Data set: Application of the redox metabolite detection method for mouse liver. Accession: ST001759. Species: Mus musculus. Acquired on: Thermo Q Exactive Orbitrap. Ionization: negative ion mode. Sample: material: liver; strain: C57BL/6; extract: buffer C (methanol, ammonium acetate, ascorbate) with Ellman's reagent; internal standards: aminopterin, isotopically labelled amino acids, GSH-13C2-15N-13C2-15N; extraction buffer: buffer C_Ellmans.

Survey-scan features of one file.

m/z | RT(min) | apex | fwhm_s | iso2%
375.276 | 1.94 | 4.4e4 | 13 | -
123.999 | 1.94 | 4.2e4 | 6 | -
248.080 | 1.94 | 3.7e4 | 12 | -
298.979 | 1.94 | 3.6e4 | 4 | -
257.990 | 1.94 | 3.5e4 | 13 | -
285.271 | 1.94 | 3.3e4 | 12 | -
234.158 | 1.94 | 3.0e4 | 7 | -
317.990 | 1.96 | 8.2e4 | 8 | -
524.299 | 1.96 | 6.7e4 | 12 | -
393.192 | 1.96 | 5.8e4 | 9 | -
251.013 | 1.96 | 3.7e4 | 7 | -
601.327 | 1.96 | 3.5e4 | 12 | -
373.260 | 1.96 | 2.1e5 | 9 | -
320.002 | 1.96 | 2.0e5 | 9 | -
334.994 | 1.96 | 8.1e4 | 9 | -
274.000 | 1.96 | 7.9e4 | 8 | -
568.269 | 1.96 | 7.4e4 | 11 | -
768.552 | 1.96 | 5.7e4 | 36 | -
673.485 | 1.96 | 5.6e4 | 33 | -
349.977 | 1.96 | 4.8e4 | 10 | -
290.991 | 1.96 | 4.5e4 | 7 | -
292.006 | 1.96 | 3.8e4 | 7 | -
192.103 | 1.96 | 3.7e4 | 10 | -
394.965 | 1.96 | 3.6e4 | 6 | -
91.178 | 1.96 | 3.6e4 | 19 | -
299.202 | 1.96 | 3.2e4 | 10 | -
758.574 | 1.96 | 3.2e4 | 13 | -
265.157 | 1.98 | 2.2e5 | 9 | -
377.071 | 1.98 | 2.0e5 | 9 | -
499.308 | 1.98 | 4.8e4 | 9 | -
236.096 | 1.98 | 4.3e4 | 10 | -
619.292 | 1.99 | 5.1e5 | 13 | 15
599.321 | 1.99 | 5.0e5 | 15 | -
763.566 | 1.99 | 1.5e5 | 31 | -
794.560 | 1.99 | 1.2e5 | 46 | -
223.028 | 1.99 | 1.0e5 | 26 | -
371.244 | 1.99 | 7.7e4 | 10 | -
699.500 | 1.99 | 7.4e4 | 30 | -
314.951 | 1.99 | 6.3e4 | 6 | -
544.268 | 1.99 | 5.9e4 | 12 | -
354.102 | 1.99 | 5.4e4 | 9 | -
275.964 | 1.99 | 4.2e4 | 6 | -
639.901 | 1.99 | 4.0e4 | 7 | -
359.244 | 1.99 | 3.8e4 | 9 | -
330.135 | 1.99 | 3.8e4 | 12 | -
136.040 | 1.99 | 3.7e4 | 9 | -
316.949 | 1.99 | 3.5e4 | 7 | -
456.974 | 2.01 | 7.0e4 | 10 | -
385.224 | 2.01 | 2.3e5 | 9 | -
525.282 | 2.01 | 7.0e4 | 14 | -
269.176 | 2.01 | 5.7e4 | 11 | -
597.306 | 2.01 | 4.6e4 | 12 | -
92.022 | 2.01 | 3.0e4 | 15 | -
496.274 | 2.04 | 1.4e5 | 11 | -
210.041 | 2.04 | 1.2e5 | 9 | -
571.290 | 2.04 | 1.2e5 | 13 | -
240.161 | 2.04 | 6.8e4 | 10 | -
595.290 | 2.04 | 5.4e4 | 12 | -
197.118 | 2.04 | 4.7e4 | 9 | -
117.056 | 2.04 | 3.0e4 | 6 | -
524.278 | 2.05 | 2.1e5 | 14 | -
438.271 | 2.05 | 7.4e4 | 15 | -
478.294 | 2.06 | 4.5e5 | 15 | -
500.278 | 2.06 | 2.8e5 | 12 | 10
628.328 | 2.06 | 2.1e5 | 15 | 12
371.208 | 2.06 | 2.0e5 | 9 | -
226.145 | 2.06 | 5.3e4 | 7 | -
239.165 | 2.06 | 4.2e4 | 9 | -
407.221 | 2.06 | 4.1e4 | 15 | -
631.351 | 2.06 | 3.6e4 | 11 | -
299.026 | 2.06 | 3.2e4 | 7 | -
780.559 | 2.06 | 3.1e4 | 9 | -
616.473 | 2.06 | 3.1e4 | 19 | -
230.997 | 2.08 | 4.5e5 | 9 | 5
604.327 | 2.08 | 2.9e5 | 15 | -
502.326 | 2.08 | 5.2e4 | 15 | -
522.356 | 2.08 | 3.3e4 | 15 | -
437.268 | 2.09 | 2.9e5 | 16 | -
453.282 | 2.09 | 2.3e5 | 15 | -
169.124 | 2.09 | 1.3e5 | 13 | -
476.279 | 2.09 | 8.6e4 | 14 | -
606.343 | 2.09 | 7.6e4 | 15 | -
459.252 | 2.09 | 4.8e4 | 12 | -
434.240 | 2.09 | 3.7e4 | 15 | -
253.145 | 2.09 | 3.5e4 | 12 | -
485.291 | 2.09 | 3.3e4 | 15 | -
435.252 | 2.10 | 2.9e5 | 16 | -
316.042 | 2.10 | 2.1e5 | 8 | -
559.336 | 2.10 | 3.9e4 | 16 | -
457.236 | 2.11 | 5.8e4 | 17 | -
570.343 | 2.11 | 5.0e4 | 16 | -
410.240 | 2.13 | 1.9e5 | 15 | -
501.323 | 2.13 | 1.6e5 | 12 | -
433.237 | 2.13 | 1.5e5 | 15 | -
318.039 | 2.13 | 6.9e4 | 8 | -
450.263 | 2.13 | 6.2e4 | 15 | -
243.103 | 2.13 | 4.4e4 | 6 | -
431.218 | 2.13 | 4.3e4 | 12 | -
454.285 | 2.13 | 3.8e4 | 12 | -
500.295 | 2.13 | 3.7e4 | 10 | -
167.038 | 2.13 | 3.5e4 | 7 | -
211.134 | 2.13 | 3.0e4 | 12 | -
243.992 | 2.15 | 1.8e5 | 9 | -
494.326 | 2.15 | 1.0e5 | 15 | -
165.041 | 2.16 | 4.2e5 | 16 | -
583.346 | 2.16 | 2.2e5 | 18 | -
554.312 | 2.16 | 1.4e5 | 15 | -
196.025 | 2.16 | 6.7e4 | 10 | -
166.041 | 2.16 | 5.3e4 | 15 | -
464.278 | 2.16 | 5.3e4 | 9 | -
463.283 | 2.16 | 5.3e4 | 16 | -
183.103 | 2.16 | 4.0e4 | 37 | -
468.250 | 2.16 | 3.8e4 | 13 | -
149.010 | 2.16 | 3.6e4 | 12 | -
155.072 | 2.16 | 3.5e4 | 48 | -
196.011 | 2.16 | 3.3e4 | 21 | -
182.010 | 2.16 | 3.1e4 | 9 | -
412.118 | 2.18 | 2.5e5 | 9 | 34
436.256 | 2.18 | 7.7e4 | 16 | -
200.129 | 2.21 | 1.5e5 | 10 | -
297.172 | 2.21 | 1.1e5 | 8 | -
471.312 | 2.21 | 7.6e4 | 16 | -
233.076 | 2.21 | 5.3e4 | 9 | -
345.208 | 2.21 | 5.1e4 | 12 | -
207.139 | 2.21 | 4.3e4 | 61 | -
194.082 | 2.21 | 4.1e4 | 22 | -
99.045 | 2.21 | 3.6e4 | 7 | -
364.180 | 2.21 | 3.3e4 | 9 | -
363.218 | 2.21 | 3.1e4 | 6 | -
242.176 | 2.23 | 1.4e5 | 7 | -
488.310 | 2.23 | 4.9e4 | 9 | -
185.987 | 2.23 | 6.8e4 | 12 | -
197.997 | 2.23 | 3.6e4 | 9 | -
132.930 | 2.23 | 3.6e4 | 19 | -
431.231 | 2.25 | 7.8e4 | 8 | -
361.203 | 2.26 | 1.8e5 | 9 | -
341.282 | 2.26 | 6.0e4 | 9 | -
242.160 | 2.26 | 5.2e4 | 4 | -
238.128 | 2.26 | 4.0e4 | 18 | -
226.181 | 2.26 | 3.8e4 | 16 | -
277.156 | 2.26 | 3.7e4 | 10 | -
320.151 | 2.26 | 3.7e4 | 7 | -
199.098 | 2.26 | 3.7e4 | 16 | -
700.504 | 2.26 | 3.4e4 | 12 | -
127.040 | 2.26 | 3.2e4 | 7 | -
121.041 | 2.26 | 3.0e4 | 12 | -
186.114 | 2.28 | 1.2e5 | 9 | -
187.007 | 2.28 | 7.6e4 | 7 | -
159.103 | 2.28 | 3.8e4 | 28 | -
224.039 | 2.28 | 3.2e4 | 8 | -
199.134 | 2.28 | 3.2e4 | 13 | -
129.092 | 2.31 | 3.4e5 | 13 | -
153.020 | 2.31 | 2.5e5 | 7 | -
207.058 | 2.31 | 1.7e5 | 12 | -
487.307 | 2.31 | 1.3e5 | 17 | -
295.899 | 2.31 | 4.4e4 | 6 | -
163.113 | 2.31 | 4.1e4 | 27 | -
536.267 | 2.31 | 3.9e4 | 12 | -
125.900 | 2.31 | 3.8e4 | 19 | -
305.187 | 2.31 | 3.7e4 | 7 | -
312.055 | 2.33 | 9.7e4 | 8 | -
223.035 | 2.33 | 9.4e4 | 6 | -
221.038 | 2.33 | 2.8e5 | 6 | -
473.328 | 2.33 | 7.5e4 | 15 | -
130.931 | 2.33 | 6.2e4 | 45 | -
209.055 | 2.33 | 4.7e4 | 12 | -
225.008 | 2.33 | 3.6e4 | 9 | -
823.586 | 2.33 | 3.4e4 | 16 | -
103.999 | 2.33 | 3.2e4 | 15 | -
138.020 | 2.36 | 4.5e5 | 6 | -
145.077 | 2.36 | 1.2e5 | 10 | -
96.977 | 2.36 | 1.1e5 | 70 | -
257.176 | 2.36 | 9.0e4 | 7 | -
178.982 | 2.36 | 6.0e4 | 7 | -
243.172 | 2.36 | 5.7e4 | 8 | -
213.113 | 2.36 | 3.4e4 | 6 | -
96.985 | 2.36 | 3.1e4 | 39 | -
207.012 | 2.38 | 1.9e5 | 9 | -
360.240 | 2.38 | 7.3e4 | 7 | -
127.077 | 2.38 | 4.9e4 | 85 | -
148.999 | 2.38 | 4.5e4 | 6 | -
164.955 | 2.38 | 3.8e4 | 49 | -
99.045 | 2.38 | 3.1e4 | 7 | -
264.636 | 2.40 | 4.8e4 | 6 | -
179.000 | 2.41 | 1.1e5 | 9 | -
251.086 | 2.41 | 7.5e4 | 6 | -
228.124 | 2.41 | 6.2e4 | 6 | -
149.000 | 2.41 | 5.5e4 | 7 | -
528.688 | 2.41 | 4.7e4 | 6 | -
182.989 | 2.41 | 4.7e4 | 6 | -
391.604 | 2.41 | 4.3e4 | 4 | -
107.050 | 2.41 | 3.8e4 | 64 | -
185.028 | 2.41 | 3.7e4 | 6 | -
199.098 | 2.41 | 3.3e4 | 54 | -
278.107 | 2.41 | 3.2e4 | 4 | -
236.002 | 2.43 | 1.5e5 | 6 | -
530.279 | 2.43 | 4.0e4 | 7 | -
428.112 | 2.43 | 3.6e5 | 5 | 32
344.036 | 2.43 | 3.1e5 | 6 | -
127.985 | 2.43 | 3.0e5 | 7 | -
192.013 | 2.43 | 3.0e5 | 6 | -
141.983 | 2.43 | 2.8e5 | 7 | -
503.982 | 2.43 | 1.5e5 | 4 | -
126.996 | 2.43 | 1.4e5 | 7 | -
514.673 | 2.43 | 1.4e5 | 7 | -
152.989 | 2.43 | 1.1e5 | 22 | -
197.012 | 2.43 | 1.1e5 | 7 | -
178.966 | 2.43 | 1.1e5 | 6 | -
178.984 | 2.43 | 1.1e5 | 12 | -
279.992 | 2.43 | 1.0e5 | 4 | -
143.980 | 2.43 | 9.7e4 | 7 | -
365.234 | 2.43 | 9.3e4 | 7 | -
182.046 | 2.43 | 8.9e4 | 7 | -
206.004 | 2.43 | 8.4e4 | 6 | -
277.029 | 2.43 | 8.0e4 | 6 | -
229.156 | 2.43 | 6.5e4 | 9 | -
210.023 | 2.43 | 6.3e4 | 6 | -
344.538 | 2.43 | 6.0e4 | 8 | -
501.665 | 2.43 | 5.3e4 | 7 | -
196.011 | 2.43 | 5.2e4 | 7 | -
525.664 | 2.43 | 4.6e4 | 4 | -
342.568 | 2.43 | 4.2e4 | 6 | -
149.061 | 2.43 | 4.1e4 | 6 | -
255.364 | 2.43 | 3.9e4 | 4 | -
111.045 | 2.43 | 3.5e4 | 46 | -
199.009 | 2.43 | 3.5e4 | 6 | -
473.146 | 2.43 | 3.4e4 | 4 | -
153.092 | 2.43 | 3.2e4 | 6 | -
352.549 | 2.43 | 3.0e4 | 3 | -
242.140 | 2.43 | 3.0e4 | 4 | -
399.086 | 2.45 | 1.2e5 | 4 | 38
315.023 | 2.45 | 5.9e4 | 7 | -
312.996 | 2.45 | 4.2e4 | 7 | -
513.665 | 2.45 | 4.1e4 | 9 | -
401.219 | 2.45 | 3.5e4 | 4 | -
202.109 | 2.46 | 3.8e5 | 6 | -
206.082 | 2.46 | 3.7e5 | 7 | -
236.093 | 2.46 | 2.3e5 | 4 | -
168.013 | 2.46 | 9.5e4 | 9 | -
234.697 | 2.46 | 9.0e4 | 5 | -
407.281 | 2.46 | 8.7e4 | 4 | -
297.111 | 2.46 | 7.3e4 | 3 | -
193.035 | 2.46 | 6.4e4 | 6 | -
500.658 | 2.46 | 6.1e4 | 4 | -
170.082 | 2.46 | 6.0e4 | 7 | -
347.223 | 2.46 | 5.1e4 | 9 | -
204.066 | 2.46 | 5.1e4 | 6 | -
209.990 | 2.46 | 4.9e4 | 7 | -
78.011 | 2.46 | 3.8e4 | 7 | -
382.551 | 2.46 | 3.7e4 | 4 | -
128.993 | 2.46 | 3.7e4 | 6 | -
171.066 | 2.48 | 5.7e4 | 87 | -
264.043 | 2.48 | 4.9e4 | 6 | -
377.589 | 2.48 | 4.5e4 | 4 | -
485.634 | 2.48 | 4.2e4 | 3 | -
873.609 | 2.48 | 3.3e4 | 15 | -
201.113 | 2.48 | 3.1e4 | 30 | -
111.020 | 2.48 | 3.1e4 | 13 | -
180.034 | 2.48 | 3.0e4 | 12 | -
213.143 | 2.51 | 3.2e4 | 6 | -
172.991 | 2.53 | 4.6e5 | 9 | -
322.908 | 2.53 | 1.5e5 | 6 | -
124.040 | 2.53 | 4.7e4 | 81 | -
117.929 | 2.53 | 4.1e4 | 7 | -
394.966 | 2.55 | 6.8e4 | 7 | -
138.020 | 2.56 | 5.1e5 | 7 | -
178.984 | 2.56 | 9.8e4 | 10 | -
790.545 | 2.56 | 3.9e4 | 9 | -
896.602 | 2.56 | 3.3e4 | 13 | -
222.027 | 2.58 | 7.7e4 | 16 | -
171.012 | 2.58 | 5.1e4 | 13 | -
173.082 | 2.58 | 3.2e4 | 12 | -
163.113 | 2.61 | 4.3e4 | 48 | -
161.009 | 2.61 | 3.9e4 | 18 | -
125.900 | 2.61 | 3.0e4 | 6 | -
101.061 | 2.66 | 2.2e5 | 172 | -
130.087 | 2.66 | 5.0e4 | 21 | -
165.056 | 2.66 | 3.7e4 | 16 | -
182.010 | 2.66 | 3.0e4 | 31 | -
322.907 | 2.68 | 1.8e5 | 3 | -
131.071 | 2.68 | 1.4e5 | 18 | -
178.984 | 2.68 | 1.2e5 | 9 | -
96.977 | 2.68 | 9.7e4 | 9 | -
149.000 | 2.68 | 8.2e4 | 33 | -
394.966 | 2.68 | 7.0e4 | 4 | -
173.101 | 2.68 | 3.4e4 | 16 | -
210.023 | 2.68 | 3.3e4 | 13 | -
153.092 | 2.71 | 3.1e4 | 22 | -
99.045 | 2.73 | 4.0e4 | 45 | -
158.082 | 2.76 | 2.3e5 | 21 | -
238.045 | 2.76 | 4.8e4 | 17 | -
169.098 | 2.76 | 4.3e4 | 55 | -
125.900 | 2.76 | 3.1e4 | 9 | -
261.937 | 2.78 | 2.1e5 | 13 | -
179.000 | 2.78 | 1.2e5 | 25 | -
148.987 | 2.78 | 6.5e4 | 9 | -
192.067 | 2.78 | 5.8e4 | 19 | -
128.009 | 2.78 | 4.1e4 | 9 | -
192.998 | 2.78 | 3.3e4 | 9 | -
180.999 | 2.78 | 3.2e4 | 12 | -
237.052 | 2.78 | 3.0e4 | 11 | -
194.011 | 2.81 | 4.0e5 | 79 | -
150.002 | 2.81 | 2.9e5 | 67 | -
126.012 | 2.81 | 1.1e5 | 15 | -
96.977 | 2.81 | 9.8e4 | 9 | -
74.991 | 2.81 | 6.3e4 | 87 | -
397.948 | 2.81 | 5.5e4 | 18 | -
220.147 | 2.81 | 4.7e4 | 9 | -
135.002 | 2.81 | 4.6e4 | 57 | -
92.022 | 2.81 | 4.3e4 | 33 | -
173.018 | 2.81 | 3.7e4 | 14 | -
123.056 | 2.81 | 3.6e4 | 15 | -
150.990 | 2.83 | 4.9e5 | 78 | -
161.989 | 2.83 | 4.3e5 | 72 | -
136.994 | 2.83 | 2.5e5 | 34 | -
428.112 | 2.83 | 1.6e5 | 22 | -
236.048 | 2.83 | 1.5e5 | 20 | -
179.992 | 2.83 | 9.7e4 | 55 | -
83.014 | 2.83 | 5.6e4 | 14 | -
93.001 | 2.83 | 3.7e4 | 21 | -
170.991 | 2.83 | 3.5e4 | 14 | -
121.998 | 2.83 | 3.3e4 | 6 | -
179.001 | 2.86 | 1.2e5 | 11 | -
179.005 | 2.86 | 3.5e4 | 11 | -
127.040 | 2.86 | 3.0e4 | 26 | -
188.986 | 2.88 | 1.2e5 | 14 | -
430.109 | 2.91 | 4.9e4 | 23 | -
224.083 | 2.91 | 4.6e4 | 61 | -
178.984 | 2.93 | 1.4e5 | 21 | -
96.977 | 2.93 | 1.0e5 | 17 | -
148.988 | 2.93 | 7.8e4 | 17 | -
297.119 | 2.93 | 4.4e4 | 17 | -
198.954 | 2.93 | 4.2e4 | 49 | -
154.963 | 2.93 | 3.9e4 | 6 | -
194.006 | 2.93 | 3.7e4 | 18 | -
125.024 | 2.93 | 3.3e4 | 14 | -
116.080 | 2.93 | 3.2e4 | 34 | -
192.999 | 2.93 | 3.0e4 | 8 | -
195.004 | 2.96 | 2.0e5 | 67 | -
190.054 | 2.96 | 1.5e5 | 18 | -
178.051 | 2.96 | 9.9e4 | 18 | -
188.093 | 2.96 | 9.3e4 | 20 | -
156.067 | 2.96 | 6.0e4 | 17 | -
125.900 | 2.96 | 3.9e4 | 9 | -
296.617 | 2.98 | 1.3e5 | 30 | -
136.994 | 2.98 | 2.7e5 | 39 | -
228.010 | 2.98 | 1.3e5 | 14 | -
454.318 | 2.98 | 3.4e4 | 24 | -
307.960 | 3.01 | 5.3e4 | 30 | -
218.985 | 3.01 | 4.8e4 | 35 | -
144.030 | 3.01 | 4.5e4 | 18 | -
223.985 | 3.03 | 3.7e5 | 51 | -
116.934 | 3.03 | 1.0e5 | 15 | -
107.934 | 3.03 | 7.4e4 | 24 | -
194.869 | 3.03 | 4.7e4 | 15 | -
170.028 | 3.03 | 4.2e4 | 33 | -
201.113 | 3.03 | 3.3e4 | 27 | -
121.030 | 3.06 | 4.7e5 | 97 | -
468.953 | 3.06 | 2.7e5 | 35 | 10
122.007 | 3.06 | 2.1e5 | 70 | -
114.936 | 3.06 | 2.0e5 | 18 | -
123.902 | 3.06 | 1.3e5 | 25 | -
139.023 | 3.06 | 5.1e4 | 60 | -
219.969 | 3.06 | 4.6e4 | 32 | -
161.009 | 3.06 | 4.1e4 | 36 | -
214.833 | 3.06 | 4.0e4 | 8 | -
223.798 | 3.06 | 4.0e4 | 8 | -
196.867 | 3.06 | 3.9e4 | 11 | -
212.835 | 3.06 | 3.8e4 | 12 | -
196.011 | 3.06 | 3.6e4 | 46 | -
238.128 | 3.06 | 3.0e4 | 8 | -
105.936 | 3.08 | 1.3e5 | 21 | -
179.000 | 3.08 | 1.3e5 | 24 | -
130.931 | 3.08 | 1.3e5 | 18 | -
149.000 | 3.08 | 6.9e4 | 12 | -
449.970 | 3.08 | 5.1e4 | 39 | -
245.093 | 3.08 | 4.2e4 | 14 | -
224.986 | 3.08 | 4.0e4 | 8 | -
111.045 | 3.08 | 3.6e4 | 14 | -
207.139 | 3.08 | 3.0e4 | 6 | -
381.970 | 3.11 | 1.4e5 | 18 | 13
178.984 | 3.11 | 1.2e5 | 12 | -
165.997 | 3.11 | 9.3e4 | 67 | -
148.988 | 3.11 | 7.4e4 | 9 | -
132.929 | 3.11 | 6.5e4 | 15 | -
262.974 | 3.11 | 6.4e4 | 33 | -
148.024 | 3.11 | 6.2e4 | 55 | -
319.140 | 3.11 | 5.7e4 | 17 | -
188.939 | 3.11 | 5.0e4 | 27 | -
78.011 | 3.11 | 4.5e4 | 33 | -
140.978 | 3.11 | 4.5e4 | 46 | -
311.915 | 3.11 | 4.4e4 | 14 | -
155.071 | 3.11 | 3.4e4 | 28 | -
165.993 | 3.13 | 7.0e4 | 55 | -
125.900 | 3.13 | 5.5e4 | 16 | -
166.985 | 3.13 | 4.9e4 | 45 | -
396.948 | 3.13 | 3.9e4 | 28 | -
324.949 | 3.13 | 3.4e4 | 21 | -
124.993 | 3.16 | 1.3e5 | 18 | -
306.964 | 3.16 | 6.0e4 | 30 | -
